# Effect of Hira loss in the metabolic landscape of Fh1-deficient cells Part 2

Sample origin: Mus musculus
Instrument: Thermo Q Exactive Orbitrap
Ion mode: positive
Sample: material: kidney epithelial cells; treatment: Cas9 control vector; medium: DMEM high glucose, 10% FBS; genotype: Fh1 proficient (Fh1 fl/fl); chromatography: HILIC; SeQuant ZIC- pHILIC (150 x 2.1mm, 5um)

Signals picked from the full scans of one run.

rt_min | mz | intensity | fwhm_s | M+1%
8.80 | 212.059 | 3.0e5 | 13 | -
8.80 | 786.163 | 2.7e5 | 16 | -
8.80 | 163.053 | 1.8e5 | 50 | -
8.80 | 127.087 | 1.8e5 | 50 | -
8.82 | 458.216 | 1.1e6 | 13 | 19
8.82 | 269.110 | 5.2e5 | 14 | -
8.82 | 246.181 | 3.7e5 | 24 | -
8.82 | 480.199 | 3.6e5 | 14 | 21
8.82 | 486.281 | 2.1e5 | 42 | 31
8.82 | 427.154 | 1.7e5 | 37 | -
8.82 | 461.139 | 1.6e5 | 24 | -
8.84 | 90.055 | 9.8e5 | 9 | -
8.84 | 608.255 | 1.2e5 | 13 | -
8.86 | 204.098 | 4.4e5 | 18 | -
8.86 | 212.009 | 2.3e5 | 4 | -
8.86 | 101.071 | 1.7e5 | 67 | -
8.86 | 200.172 | 1.5e5 | 50 | -
8.86 | 125.107 | 1.5e5 | 59 | -
8.86 | 187.071 | 1.2e5 | 18 | -
8.88 | 656.252 | 5.8e5 | 48 | 26
8.88 | 241.129 | 1.9e5 | 13 | -
8.88 | 150.058 | 1.5e5 | 23 | -
8.88 | 275.258 | 1.4e5 | 42 | -
8.88 | 215.023 | 1.4e5 | 55 | -
8.88 | 291.021 | 1.2e5 | 11 | -
8.88 | 270.119 | 1.2e5 | 15 | -
8.88 | 502.109 | 1.2e5 | 13 | -
8.90 | 269.039 | 8.4e5 | 14 | 11
8.90 | 136.062 | 4.0e5 | 80 | -
8.90 | 447.159 | 2.7e5 | 34 | -
8.90 | 391.174 | 1.6e5 | 11 | -
8.90 | 209.069 | 1.3e5 | 26 | -
8.90 | 579.181 | 1.3e5 | 6 | -
8.90 | 206.072 | 1.2e5 | 23 | -
8.92 | 480.127 | 6.3e5 | 13 | 17
8.92 | 157.170 | 3.9e5 | 80 | -
8.92 | 550.708 | 1.8e5 | 23 | -
8.92 | 256.090 | 1.7e5 | 10 | -
8.92 | 130.159 | 1.5e5 | 5 | -
8.92 | 430.071 | 1.5e5 | 33 | -
